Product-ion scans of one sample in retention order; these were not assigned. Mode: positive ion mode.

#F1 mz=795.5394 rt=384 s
96.940 [65] / 250.890 [71] / 297.138 [86] / 328.879 [76] / 336.871 [65] / 354.893 [65] / 360.338 [71] / 463.533 [103] / 494.790 [66] / 573.244 [84]
591.249 [65] / 594.841 [60] / 595.077 [73] / 685.010 [74] / 747.019 [103] / 752.322 [61] / 793.052 [60] / 795.540 [999]

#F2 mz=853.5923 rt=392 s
90.977 [135] / 200.958 [67] / 226.953 [193] / 242.943 [75] / 252.880 [67] / 310.929 [144] / 320.864 [91] / 378.938 [69] / 402.753 [72] / 404.913 [67]
461.149 [67] / 670.613 [115] / 717.950 [69] / 794.615 [72] / 795.615 [138] / 828.834 [91] / 832.042 [71] / 853.582 [999]

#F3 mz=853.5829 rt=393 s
184.075 [128] / 200.950 [112] / 242.937 [92] / 310.932 [56] / 312.850 [61] / 330.984 [58] / 336.839 [57] / 336.936 [58] / 343.187 [54] / 358.899 [59]
378.923 [82] / 420.880 [64] / 504.825 [59] / 505.244 [66] / 571.877 [71] / 673.594 [81] / 849.560 [56] / 853.583 [999]

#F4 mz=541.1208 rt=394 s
90.979 [109] / 123.119 [57] / 132.970 [60] / 147.070 [69] / 149.043 [98] / 156.071 [54] / 184.896 [49] / 190.072 [53] / 200.951 [326] / 201.960 [67]
252.876 [98] / 257.191 [50] / 270.974 [56] / 282.289 [65] / 301.067 [52] / 384.764 [50] / 415.058 [50] / 541.123 [999]

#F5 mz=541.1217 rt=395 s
184.891 [164] / 200.955 [252] / 207.157 [60] / 208.003 [53] / 226.962 [77] / 252.870 [54] / 266.119 [63] / 283.044 [91] / 303.058 [55] / 336.923 [56]
338.278 [53] / 339.201 [61] / 341.214 [61] / 341.322 [56] / 346.978 [63] / 485.255 [52] / 537.673 [53] / 541.118 [999]

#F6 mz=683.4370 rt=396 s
233.046 [67] / 285.852 [67] / 341.182 [77] / 341.203 [74] / 355.075 [64] / 355.263 [130] / 364.859 [61] / 385.107 [58] / 412.049 [74] / 414.779 [67]
425.362 [75] / 468.890 [59] / 488.275 [91] / 541.332 [71] / 548.752 [58] / 567.091 [58] / 679.943 [65] / 683.433 [999]

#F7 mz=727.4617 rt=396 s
140.066 [83] / 184.075 [310] / 200.952 [123] / 307.154 [125] / 320.863 [71] / 321.860 [169] / 322.950 [69] / 338.772 [100] / 378.242 [103] / 388.866 [71]
417.972 [87] / 456.844 [127] / 468.897 [80] / 481.369 [94] / 512.392 [85] / 556.879 [80] / 632.990 [112] / 727.459 [999]

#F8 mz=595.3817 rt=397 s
155.070 [64] / 159.004 [42] / 200.951 [52] / 207.960 [46] / 216.093 [45] / 243.124 [46] / 245.935 [51] / 252.875 [125] / 256.895 [51] / 269.187 [49]
313.660 [48] / 320.862 [118] / 322.094 [53] / 434.150 [51] / 442.952 [54] / 509.265 [70] / 558.031 [46] / 595.380 [999]

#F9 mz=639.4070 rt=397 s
133.980 [94] / 158.964 [77] / 200.954 [136] / 230.965 [127] / 238.181 [105] / 243.136 [70] / 251.898 [81] / 256.900 [92] / 279.191 [118] / 295.866 [77]
354.973 [77] / 368.891 [90] / 424.945 [92] / 487.758 [92] / 574.752 [107] / 618.624 [75] / 637.117 [153] / 639.408 [999]

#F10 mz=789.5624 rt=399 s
158.972 [80] / 179.067 [93] / 184.074 [999] / 185.075 [288] / 200.900 [84] / 200.958 [123] / 226.955 [149] / 253.883 [74] / 268.875 [104] / 284.888 [76]
312.857 [76] / 350.994 [78] / 405.748 [95] / 446.821 [134] / 448.715 [84] / 520.133 [97] / 786.534 [80] / 789.572 [706]

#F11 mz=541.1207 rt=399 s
149.046 [16] / 149.064 [15] / 167.060 [24] / 168.054 [14] / 184.891 [20] / 200.954 [73] / 239.092 [15] / 281.049 [20] / 282.068 [15] / 284.291 [22]
299.061 [24] / 302.058 [21] / 328.814 [18] / 346.883 [16] / 360.028 [23] / 375.090 [16] / 437.230 [14] / 541.122 [999]

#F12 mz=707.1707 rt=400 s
80.946 [81] / 184.073 [97] / 184.885 [165] / 226.958 [198] / 296.869 [75] / 306.960 [71] / 310.926 [71] / 336.930 [137] / 338.268 [90] / 343.221 [81]
363.738 [77] / 367.201 [103] / 376.919 [77] / 611.064 [75] / 663.333 [73] / 672.441 [84] / 688.382 [95] / 707.167 [999]

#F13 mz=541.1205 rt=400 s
147.069 [30] / 149.067 [18] / 167.059 [15] / 184.891 [21] / 200.951 [96] / 252.870 [12] / 281.054 [31] / 283.055 [15] / 290.852 [11] / 293.174 [12]
299.061 [21] / 300.077 [13] / 301.057 [53] / 302.070 [22] / 310.825 [19] / 328.969 [11] / 417.030 [13] / 541.120 [999]

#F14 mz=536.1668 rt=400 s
147.065 [248] / 149.044 [526] / 167.055 [215] / 207.033 [151] / 221.084 [133] / 239.096 [360] / 240.096 [141] / 281.049 [856] / 282.054 [215] / 283.043 [145]
299.062 [999] / 300.065 [485] / 301.066 [190] / 326.971 [197] / 345.973 [188] / 359.027 [413] / 415.042 [184] / 416.036 [135]

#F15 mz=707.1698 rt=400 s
90.979 [87] / 158.968 [48] / 184.073 [141] / 200.947 [216] / 226.950 [153] / 252.890 [47] / 277.052 [52] / 310.921 [61] / 335.181 [66] / 367.092 [51]
456.261 [51] / 458.819 [49] / 463.195 [45] / 551.309 [49] / 570.925 [48] / 576.900 [58] / 705.483 [47] / 707.173 [999]

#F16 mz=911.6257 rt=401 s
158.964 [140] / 226.953 [353] / 252.877 [130] / 336.939 [171] / 368.883 [162] / 368.912 [79] / 370.866 [85] / 428.876 [126] / 518.311 [79] / 556.774 [77]
568.837 [81] / 609.897 [79] / 639.646 [77] / 651.934 [77] / 780.966 [85] / 839.685 [79] / 873.081 [97] / 911.637 [999]

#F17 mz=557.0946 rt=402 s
82.947 [280] / 117.956 [299] / 150.933 [299] / 158.965 [566] / 200.956 [210] / 216.921 [216] / 226.953 [999] / 346.147 [325] / 386.195 [235] / 389.285 [216]
409.119 [235] / 421.229 [210] / 437.270 [242] / 481.193 [305] / 499.155 [375] / 510.262 [242] / 540.353 [356] / 555.550 [229]

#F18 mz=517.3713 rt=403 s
147.077 [73] / 165.082 [70] / 167.054 [118] / 174.956 [59] / 184.072 [195] / 221.046 [82] / 222.079 [74] / 242.845 [65] / 282.048 [60] / 283.032 [68]
285.267 [74] / 299.061 [102] / 300.066 [73] / 310.839 [67] / 344.986 [63] / 452.337 [77] / 514.428 [73] / 517.374 [999]

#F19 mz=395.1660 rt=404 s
80.947 [42] / 90.979 [145] / 135.001 [83] / 150.099 [53] / 153.063 [80] / 155.011 [42] / 165.090 [64] / 184.892 [123] / 191.069 [62] / 191.181 [64]
200.865 [109] / 214.946 [45] / 237.113 [61] / 307.153 [72] / 357.281 [44] / 366.066 [48] / 379.305 [44] / 395.162 [999]

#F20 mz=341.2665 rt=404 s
86.094 [65] / 90.980 [88] / 97.098 [94] / 100.075 [111] / 102.091 [92] / 110.102 [54] / 151.152 [82] / 167.995 [107] / 182.166 [61] / 201.091 [86]
240.275 [90] / 283.181 [77] / 301.086 [90] / 321.330 [67] / 341.267 [999]

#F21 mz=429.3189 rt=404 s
90.977 [999] / 134.966 [79] / 151.144 [129] / 158.963 [501] / 169.038 [95] / 184.880 [124] / 186.917 [93] / 226.952 [412] / 281.166 [133] / 283.150 [95]
289.176 [83] / 294.890 [75] / 302.074 [70] / 324.325 [73] / 360.027 [68] / 365.273 [79] / 413.164 [87] / 429.319 [864]

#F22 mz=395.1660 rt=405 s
90.978 [31] / 93.070 [14] / 95.085 [16] / 99.009 [17] / 158.962 [33] / 184.074 [20] / 184.894 [15] / 185.888 [13] / 217.158 [10] / 237.171 [16]
247.196 [15] / 262.178 [17] / 302.826 [17] / 325.143 [11] / 350.951 [18] / 392.222 [13] / 393.210 [32] / 395.165 [999]

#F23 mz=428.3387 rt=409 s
90.977 [999] / 95.084 [80] / 111.080 [80] / 115.964 [55] / 121.030 [160] / 123.119 [74] / 149.132 [76] / 150.048 [59] / 151.147 [55] / 158.964 [527]
176.978 [66] / 184.891 [74] / 188.109 [45] / 189.165 [62] / 226.954 [445] / 256.985 [66] / 416.076 [60] / 426.401 [70]

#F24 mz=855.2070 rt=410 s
90.978 [214] / 158.964 [382] / 174.967 [155] / 200.953 [500] / 216.926 [155] / 226.951 [497] / 270.980 [163] / 280.897 [204] / 283.059 [189] / 320.861 [181]
378.913 [392] / 446.899 [257] / 514.889 [298] / 582.132 [161] / 670.607 [201] / 794.594 [227] / 853.534 [148] / 855.205 [999]

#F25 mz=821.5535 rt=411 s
158.963 [97] / 184.072 [864] / 185.079 [155] / 216.934 [63] / 226.949 [136] / 252.853 [64] / 268.941 [69] / 310.930 [63] / 319.011 [87] / 342.889 [79]
413.265 [90] / 416.911 [78] / 421.898 [69] / 472.914 [108] / 481.798 [72] / 485.267 [64] / 818.529 [95] / 821.550 [999]

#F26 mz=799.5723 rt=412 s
125.011 [70] / 184.073 [383] / 200.949 [64] / 226.954 [266] / 252.878 [107] / 273.187 [67] / 309.013 [49] / 320.865 [194] / 336.928 [50] / 341.819 [53]
355.263 [999] / 356.263 [338] / 357.264 [59] / 373.277 [89] / 374.277 [52] / 388.850 [165] / 709.542 [56] / 728.532 [58]

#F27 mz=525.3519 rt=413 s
110.061 [108] / 125.002 [74] / 184.074 [81] / 184.885 [78] / 185.892 [165] / 250.883 [102] / 252.877 [392] / 280.037 [81] / 320.857 [199] / 330.244 [85]
455.223 [98] / 455.292 [95] / 465.320 [74] / 522.596 [89] / 523.297 [146] / 523.363 [110] / 523.436 [89] / 525.348 [999]

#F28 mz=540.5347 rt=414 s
88.078 [52] / 158.963 [144] / 184.891 [68] / 200.953 [999] / 202.958 [55] / 222.098 [72] / 226.954 [84] / 256.265 [839] / 264.263 [93] / 283.263 [166]
284.299 [138] / 311.295 [328] / 338.966 [60] / 349.209 [55] / 475.339 [59] / 483.243 [55] / 522.206 [53] / 540.530 [707]

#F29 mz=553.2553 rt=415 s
216.926 [36] / 220.063 [33] / 223.212 [29] / 226.955 [49] / 240.052 [30] / 280.894 [101] / 284.306 [35] / 347.220 [32] / 349.209 [30] / 393.251 [44]
415.227 [32] / 419.186 [35] / 438.262 [36] / 492.956 [29] / 550.627 [147] / 551.360 [36] / 551.634 [109] / 553.255 [999]

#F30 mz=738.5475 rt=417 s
90.980 [54] / 128.957 [56] / 158.966 [63] / 184.072 [42] / 185.083 [42] / 200.950 [46] / 226.951 [103] / 264.926 [32] / 400.819 [36] / 402.808 [41]
404.906 [33] / 673.520 [44] / 674.496 [49] / 675.519 [55] / 691.505 [64] / 735.460 [48] / 735.504 [115] / 738.546 [999]

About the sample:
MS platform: maXis
Sample: time: 72 h anaerobic incubation; method: polar C18 reverse phase, positive ESI, maXis Q-ToF; run type: medium control; extract: methanol
Title: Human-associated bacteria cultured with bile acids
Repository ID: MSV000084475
